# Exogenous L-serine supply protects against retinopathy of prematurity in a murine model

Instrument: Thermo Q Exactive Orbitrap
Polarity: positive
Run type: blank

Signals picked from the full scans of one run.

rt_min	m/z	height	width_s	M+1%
23.39	118.0350	6.2e3	29	-
23.39	154.1335	6.1e3	15	-
23.39	298.1864	5.9e3	23	-
23.41	296.0448	1.1e4	168	-
23.43	74.1087	1.1e4	11	-
23.43	246.0269	7.6e3	153	-
23.43	163.0749	6.4e3	131	-
23.43	150.0546	5.8e3	48	-
23.46	78.3374	6.7e3	72	-
23.46	222.0243	6.1e3	22	-
23.48	203.9550	1.0e4	157	-
23.50	293.0624	1.0e4	85	-
23.50	299.0190	8.0e3	172	-
23.50	100.0396	6.2e3	12	-
23.50	121.0145	6.1e3	11	-
23.53	236.9085	6.8e3	19	-
23.55	290.8669	1.0e4	121	-
23.57	121.0471	6.0e3	19	-
23.57	313.2841	5.9e3	22	-
23.59	353.9352	7.3e3	61	-
23.59	380.9160	7.0e3	52	-
23.59	148.0600	6.7e3	61	-
23.59	235.1685	6.1e3	17	-
23.59	260.1961	5.6e3	26	-
23.62	173.1280	1.3e4	70	-
23.62	276.1069	7.7e3	67	-
23.62	280.8984	6.9e3	109	-
23.62	356.8793	6.1e3	29	-
23.64	184.0600	7.0e3	132	-
23.64	338.8690	6.4e3	169	-
23.64	154.1335	5.6e3	10	-
23.66	138.0911	7.1e3	214	-
23.69	145.0143	1.8e4	17	-
23.69	279.2311	6.1e3	17	-
23.69	120.9723	5.7e3	19	-
23.71	321.9119	8.1e3	358	-
23.71	212.1639	7.1e3	30	-
23.71	338.9221	6.0e3	18	-
23.80	164.1359	5.7e3	12	-
23.83	78.3373	6.4e3	54	-
23.83	353.9044	5.6e3	22	-
23.85	146.9478	9.1e3	107	-
23.87	74.0857	1.1e4	73	-
23.87	206.0242	7.9e3	134	-
23.87	302.8682	5.8e3	12	-
23.90	195.0871	5.8e3	19	-
23.92	115.0867	8.1e3	225	-
23.92	298.0209	6.2e3	117	-
23.92	113.0540	5.9e3	27	-
23.94	124.1120	6.4e3	74	-
23.94	126.0661	5.9e3	25	-
23.94	88.4357	5.9e3	146	-
23.96	122.0713	5.9e3	27	-
23.99	122.0064	8.4e3	214	-
24.01	181.1178	7.8e3	362	-
24.01	114.0663	6.2e3	119	-
24.01	200.0732	5.7e3	17	-
24.03	81.0704	6.3e3	52	-
24.06	203.1385	6.4e3	26	-
24.06	163.0749	6.1e3	30	-
24.06	78.3378	5.8e3	14	-
24.08	156.1015	6.4e3	103	-
24.08	145.1332	6.2e3	26	-
24.08	186.9473	6.1e3	16	-
24.08	252.9964	5.9e3	105	-
24.08	213.1591	5.6e3	32	-
24.10	314.2680	6.5e3	110	-
24.12	112.9799	1.6e4	15	-
24.12	213.0758	1.5e4	14	-
24.12	256.9719	6.9e3	50	-
24.15	223.0270	1.5e4	19	-
24.15	247.0213	6.6e3	103	-
24.15	224.9439	5.7e3	10	-
24.17	137.1071	6.5e3	25	-
24.17	154.1335	6.5e3	68	-
24.19	144.1017	1.9e4	32	-
24.19	109.0762	6.0e3	12	-
24.19	235.1686	5.8e3	50	-
24.22	74.0857	1.1e4	10	-
24.22	146.9484	7.3e3	10	-
24.22	380.8571	6.4e3	52	-
24.22	142.0861	6.3e3	76	-
24.24	88.0220	8.1e3	321	-
24.24	125.0902	5.8e3	12	-
24.26	107.0857	6.1e3	12	-
24.28	217.9496	7.8e3	216	-
24.28	114.0551	7.4e3	335	-
24.31	278.9941	7.3e3	54	-
24.31	164.1359	5.7e3	77	-
24.31	233.0625	5.6e3	22	-
24.33	187.1436	6.8e3	120	-
24.33	212.8963	6.7e3	94	-
24.33	156.1492	5.8e3	29	-
24.35	388.3411	9.4e3	163	-
24.35	284.8695	9.2e3	139	-
24.35	84.4453	6.9e3	124	-
24.35	374.8520	5.7e3	26	-
24.38	143.0482	8.4e3	240	-
24.38	130.0497	6.0e3	70	-
24.40	87.0445	7.2e3	120	-
24.40	250.1794	6.0e3	25	-
24.40	121.0145	5.7e3	44	-
24.42	73.0654	6.1e3	10	-
24.42	200.0731	5.6e3	29	-
24.45	74.1085	1.4e4	56	-
24.45	91.0870	1.1e4	315	-
24.45	89.0714	7.8e3	295	-
24.45	98.0604	5.9e3	55	-
24.47	97.0651	6.8e3	36	-
24.47	164.1278	6.7e3	85	-
24.49	78.3373	6.2e3	52	-
24.49	100.0396	5.8e3	11	-
24.51	356.2900	8.0e3	50	-
24.51	380.9160	6.5e3	19	-
24.51	241.0047	6.0e3	21	-
24.54	416.3723	7.5e3	183	-
24.54	382.3153	6.8e3	66	-
24.54	112.0758	6.6e3	59	-
24.54	420.3309	5.8e3	88	-
24.56	97.0400	7.0e3	48	-
24.56	179.0632	6.1e3	175	-
24.56	213.1591	5.7e3	27	-
24.58	166.0859	7.0e3	102	-
24.58	143.0105	6.2e3	65	-
24.58	169.1331	6.1e3	36	-
24.61	74.0856	1.2e4	14	-
24.61	353.9350	6.3e3	21	-
24.63	243.2060	6.6e3	289	-
24.63	247.9710	6.0e3	65	-
24.65	135.1014	6.7e3	83	-
24.65	180.9391	5.8e3	28	-
24.79	73.0653	5.7e3	14	-
24.79	148.0964	5.6e3	34	-
24.81	246.9370	6.3e3	39	-
24.83	144.9501	1.9e4	47	-
24.83	147.9770	6.9e3	106	-
24.86	163.0749	6.4e3	81	-
24.88	145.0141	1.8e4	23	-
24.88	295.9921	5.9e3	11	-
24.90	138.0547	7.3e3	219	-
24.90	353.9351	7.0e3	36	-
24.90	164.9951	6.3e3	102	-
24.93	256.9720	6.6e3	32	-
24.93	232.1649	6.1e3	12	-
24.95	150.0546	5.9e3	78	-
24.95	252.9965	5.9e3	10	-
24.97	103.0868	6.1e3	44	-
24.97	374.8402	6.0e3	76	-
25.00	197.0078	6.0e3	39	-
25.02	192.1589	6.5e3	121	-
25.02	250.1793	5.6e3	15	-
25.04	126.1276	7.4e3	198	-
25.04	142.0513	7.0e3	63	-
25.04	112.0758	6.1e3	18	-
25.04	380.9158	5.7e3	26	-
25.07	175.1436	3.7e4	70	-
25.07	124.1120	6.2e3	33	-
25.09	144.9506	1.9e4	13	-
25.11	187.1436	6.9e3	26	-
25.11	161.0625	6.0e3	14	-
25.14	102.0342	7.0e3	15	-
25.14	298.9019	6.7e3	107	-
25.14	266.0740	5.9e3	29	-
25.16	145.1332	6.4e3	32	-
25.18	156.1015	5.8e3	37	-
25.20	391.8891	5.9e3	11	-
25.23	74.1087	1.4e4	32	-
25.23	155.9814	6.9e3	83	-
25.23	142.0860	6.7e3	67	-
25.23	334.8596	6.1e3	56	-
25.25	169.1331	6.3e3	48	-
25.25	375.8743	6.2e3	56	-
25.25	318.9746	6.0e3	11	-
25.30	114.0663	6.3e3	38	-
25.32	102.0341	6.1e3	8	-
25.34	143.1540	6.8e3	113	-
25.36	153.0906	6.2e3	38	-
25.36	158.1172	6.2e3	117	-
25.36	314.2680	6.1e3	53	-
25.39	73.0654	5.9e3	78	-
25.41	147.0124	7.5e3	187	-
25.41	171.0993	6.5e3	21	-
25.41	124.1120	6.4e3	30	-
25.43	273.9722	6.5e3	65	-
25.45	210.8982	7.7e3	188	-
25.45	293.1154	7.5e3	574	-
25.48	130.0497	6.4e3	88	-
25.48	256.9719	6.3e3	60	-
25.48	356.8795	5.9e3	44	-
25.50	145.0131	1.8e4	58	-
25.50	74.1084	1.5e4	67	-
25.50	164.1358	6.0e3	32	-
25.52	99.5315	6.7e3	7	-
25.52	295.9920	6.2e3	36	-
25.52	356.2901	5.7e3	12	-
25.55	278.9941	6.8e3	27	-
25.55	324.1464	6.7e3	122	-
25.55	246.0268	5.8e3	33	-
25.55	201.0051	5.7e3	47	-
25.57	78.9847	7.2e3	138	-
